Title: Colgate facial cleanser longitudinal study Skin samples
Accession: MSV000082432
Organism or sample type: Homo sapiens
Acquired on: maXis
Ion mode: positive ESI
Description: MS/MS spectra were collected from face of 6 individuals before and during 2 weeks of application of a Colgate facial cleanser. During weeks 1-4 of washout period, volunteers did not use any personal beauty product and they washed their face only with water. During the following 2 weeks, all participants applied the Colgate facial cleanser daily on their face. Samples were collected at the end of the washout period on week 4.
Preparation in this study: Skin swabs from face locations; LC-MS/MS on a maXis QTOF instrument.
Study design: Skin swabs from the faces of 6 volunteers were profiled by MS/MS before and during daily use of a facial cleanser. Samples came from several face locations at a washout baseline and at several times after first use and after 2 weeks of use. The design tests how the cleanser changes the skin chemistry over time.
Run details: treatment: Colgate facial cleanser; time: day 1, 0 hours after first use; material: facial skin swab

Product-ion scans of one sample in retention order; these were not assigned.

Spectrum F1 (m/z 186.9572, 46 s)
<mz>128.962 130.049 144.074 145.928 146.052 159.067 170.059 181.944 186.959</mz>
<height>62 54 76 37 100 39 94 78 40</height>

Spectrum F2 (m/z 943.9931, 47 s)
<mz>320.972 373.070 409.960 478.050 585.009 600.955 664.936 712.150 739.121 813.391 943.982 944.005</mz>
<height>5 6 6 7 7 9 7 5 3 8 97 100</height>

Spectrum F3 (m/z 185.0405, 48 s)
<mz>153.046 158.060 160.967 161.975 162.003 167.109 168.115 179.948 185.042</mz>
<height>12 7 13 6 9 9 9 2 100</height>

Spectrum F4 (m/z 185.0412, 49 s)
<mz>100.988 114.972 126.961 130.928 161.939 167.065 185.040</mz>
<height>10 17 13 6 7 12 100</height>

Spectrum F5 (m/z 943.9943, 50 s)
<mz>261.020 293.946 327.218 360.085 424.474 428.194 545.954 678.004 721.151 733.021 838.045 850.915 943.991</mz>
<height>12 5 2 4 6 2 6 6 2 5 2 4 100</height>

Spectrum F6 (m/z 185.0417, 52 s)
<mz>113.960 125.056 139.112 149.092 153.057 163.943 167.102 179.980 185.044</mz>
<height>12 17 11 8 11 16 8 12 100</height>

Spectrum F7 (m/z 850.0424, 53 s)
<mz>175.975 193.988 225.934 226.990 238.950 245.936 254.973 268.927 283.165 287.988 299.933 319.926 342.911 359.940 373.985 411.923 458.125 492.858 507.692 523.945 524.134 532.960 562.115 563.970 583.942 616.058 655.953 675.971 784.940 808.002 808.975 809.009 809.052 811.029 814.382 850.034</mz>
<height>12 10 6 9 6 6 8 6 7 7 7 6 8 8 7 6 7 8 6 12 5 5 6 6 5 6 5 7 6 100 9 10 7 6 6 39</height>

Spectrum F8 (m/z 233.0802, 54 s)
<mz>159.964 215.134 217.099</mz>
<height>100 69 47</height>

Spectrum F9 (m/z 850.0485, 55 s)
<mz>153.990 227.001 245.932 253.057 258.948 288.032 288.055 309.987 319.926 322.911 338.939 344.975 369.914 371.129 388.978 409.078 411.946 426.964 449.965 452.955 463.042 481.996 490.213 543.961 544.005 544.983 563.960 593.156 655.973 656.974 675.991 677.031 808.003 808.995 811.011 850.047</mz>
<height>9 8 12 7 5 9 7 5 6 5 9 10 6 7 6 9 7 4 7 6 4 8 4 6 5 7 8 5 22 6 20 4 100 14 6 39</height>

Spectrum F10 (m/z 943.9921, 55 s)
<mz>174.039 400.868 401.151 510.054 549.086 560.136 615.837 637.166 670.908 746.884 845.927 926.775 927.734 935.757 941.010 943.990</mz>
<height>9 3 8 8 6 6 12 9 5 4 2 4 3 4 5 100</height>

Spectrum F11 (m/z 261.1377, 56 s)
<mz>86.093 125.095 132.107 168.791 180.097 209.108 219.052 242.137 243.126 244.120 247.028 257.989 261.140</mz>
<height>22 26 17 5 23 10 12 14 21 37 14 10 100</height>

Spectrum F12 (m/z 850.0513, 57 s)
<mz>154.024 220.965 227.937 236.959 245.947 248.911 262.936 286.006 319.947 323.221 329.996 339.927 340.926 348.969 358.921 385.008 391.926 412.972 448.984 449.977 451.950 461.001 463.887 466.044 500.990 563.997 567.093 628.033 653.937 675.982 677.002 695.984 808.013 808.909 809.023 850.056</mz>
<height>6 6 12 9 6 5 8 5 9 6 6 7 8 9 8 7 7 8 6 6 6 5 5 6 6 9 5 5 7 23 5 5 100 5 17 41</height>

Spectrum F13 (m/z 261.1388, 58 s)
<mz>130.050 132.098 179.792 191.053 197.016 197.121 198.114 207.134 242.140 243.021 243.135 261.138</mz>
<height>33 65 7 17 18 24 30 20 11 13 32 100</height>

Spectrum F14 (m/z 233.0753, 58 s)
<mz>118.047 151.078 188.079 231.200 233.074</mz>
<height>10 15 21 11 100</height>

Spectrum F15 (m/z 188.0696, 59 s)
<mz>113.956 132.095 142.968 143.109 144.081 146.057 153.078 164.126 169.086 169.116 169.837 170.021 170.067 170.092 181.962 188.066</mz>
<height>9 8 10 12 7 22 10 16 12 8 3 9 10 10 13 100</height>

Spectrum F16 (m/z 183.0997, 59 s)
<mz>97.963 113.957 121.060 128.067 137.996 141.956 155.073 159.965 160.964 166.091 177.973 183.098</mz>
<height>13 12 20 18 17 47 17 51 5 17 9 100</height>

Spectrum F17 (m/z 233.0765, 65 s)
<mz>207.023 215.132 217.107 217.135 233.074</mz>
<height>2 7 10 8 100</height>

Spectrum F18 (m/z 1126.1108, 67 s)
<mz>188.068 189.074 203.140 204.102 205.096 206.096 209.079 229.917 283.153 342.926 487.133 520.001 553.965 563.962 565.966 578.132 614.915 632.023 653.595 654.342 677.984 699.334 708.922 733.942 748.836 790.999 836.159 858.092 881.974 883.543 919.851 922.011 923.017 943.973 944.027 946.012</mz>
<height>83 9 4 7 100 5 6 3 6 4 4 3 6 3 3 4 4 10 2 6 4 4 4 3 5 5 6 4 6 5 4 66 11 9 4 3</height>

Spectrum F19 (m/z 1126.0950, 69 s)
<mz>188.069 189.074 190.076 205.097 206.099 206.134 209.081 227.926 279.130 351.099 360.942 497.913 579.911 604.976 922.009 923.020 924.030 943.971</mz>
<height>28 6 2 100 16 3 7 3 3 2 3 3 2 2 23 7 3 2</height>

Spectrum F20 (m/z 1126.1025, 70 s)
<mz>146.062 188.071 189.073 205.098 206.096 207.100 227.066 277.142 293.140 369.927 487.472 589.986 669.148 677.549 677.990 790.001 922.010 923.021 925.010 944.001</mz>
<height>3 45 5 100 10 3 3 4 2 3 2 2 3 3 3 3 35 5 3 2</height>

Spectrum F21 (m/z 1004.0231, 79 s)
<mz>158.086 239.757 351.207 490.246 539.041 605.077 623.222 635.135 714.956 834.211 881.993 934.074 935.064 944.001 945.014 947.926</mz>
<height>14 4 8 4 4 5 8 7 8 9 6 6 8 100 7 7</height>

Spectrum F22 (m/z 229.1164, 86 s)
<mz>113.065 116.067 118.090 155.114 181.952 183.114 184.098 184.117 186.969 211.091 211.116 213.108</mz>
<height>47 49 28 22 30 100 27 40 29 53 31 18</height>

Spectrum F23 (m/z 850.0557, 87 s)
<mz>227.924 233.078 243.048 243.926 245.938 246.923 246.976 248.915 297.927 300.000 320.882 327.996 359.945 360.926 363.930 409.952 411.940 435.978 440.950 451.964 461.003 471.956 504.953 541.931 563.974 566.979 584.005 665.115 675.985 696.032 788.000 807.999 808.956 809.013 810.015 826.220</mz>
<height>6 6 9 7 7 9 8 6 5 10 8 8 12 7 11 7 10 8 6 12 11 6 7 12 17 6 7 9 25 11 6 100 10 14 11 9</height>

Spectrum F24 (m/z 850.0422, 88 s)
<mz>165.949 173.005 226.915 227.121 234.955 236.955 259.083 259.936 266.934 276.971 310.968 319.929 323.984 328.969 339.936 344.932 359.943 368.984 431.938 451.951 469.125 480.011 518.962 521.934 523.996 544.964 563.973 593.277 655.964 656.966 675.972 678.944 789.950 807.996 809.010 850.034</mz>
<height>9 5 10 8 6 5 8 6 7 9 9 11 8 8 11 8 13 8 12 7 5 5 5 7 5 5 12 5 6 6 16 6 7 100 35 46</height>

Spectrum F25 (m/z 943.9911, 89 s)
<mz>145.045 249.052 261.141 267.144 313.132 317.191 337.083 358.943 415.149 578.540 585.008 598.980 650.995 709.127 773.942 901.955 943.992</mz>
<height>8 7 8 5 6 5 7 6 5 5 5 6 5 4 4 5 100</height>

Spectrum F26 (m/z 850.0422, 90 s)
<mz>164.928 184.975 216.950 228.888 236.963 245.935 254.957 259.957 268.928 311.189 339.928 339.955 359.953 368.969 371.973 408.749 411.967 413.148 414.933 433.015 451.955 458.117 471.969 507.528 523.957 543.920 545.940 589.010 596.249 614.974 633.921 675.996 802.648 808.003 809.015 850.044</mz>
<height>8 10 8 6 7 8 7 9 9 7 7 8 8 6 7 7 7 6 7 7 8 7 7 6 6 9 7 6 6 6 8 17 6 100 18 37</height>

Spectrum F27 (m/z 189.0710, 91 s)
<mz>144.078 146.058 155.066 170.069 189.070</mz>
<height>18 100 7 28 26</height>

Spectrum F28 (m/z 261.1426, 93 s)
<mz>121.104 132.102 161.127 169.085 198.109 209.111 215.131 218.936 244.111 251.109 261.139</mz>
<height>10 36 3 9 10 12 4 7 20 6 100</height>

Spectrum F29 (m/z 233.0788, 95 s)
<mz>109.098 156.089 166.075 182.963 215.127 233.081</mz>
<height>7 7 20 13 19 100</height>

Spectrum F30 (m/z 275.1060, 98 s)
<mz>115.085 116.030 216.971 217.110 235.083 257.211 275.106</mz>
<height>20 20 20 20 27 14 100</height>
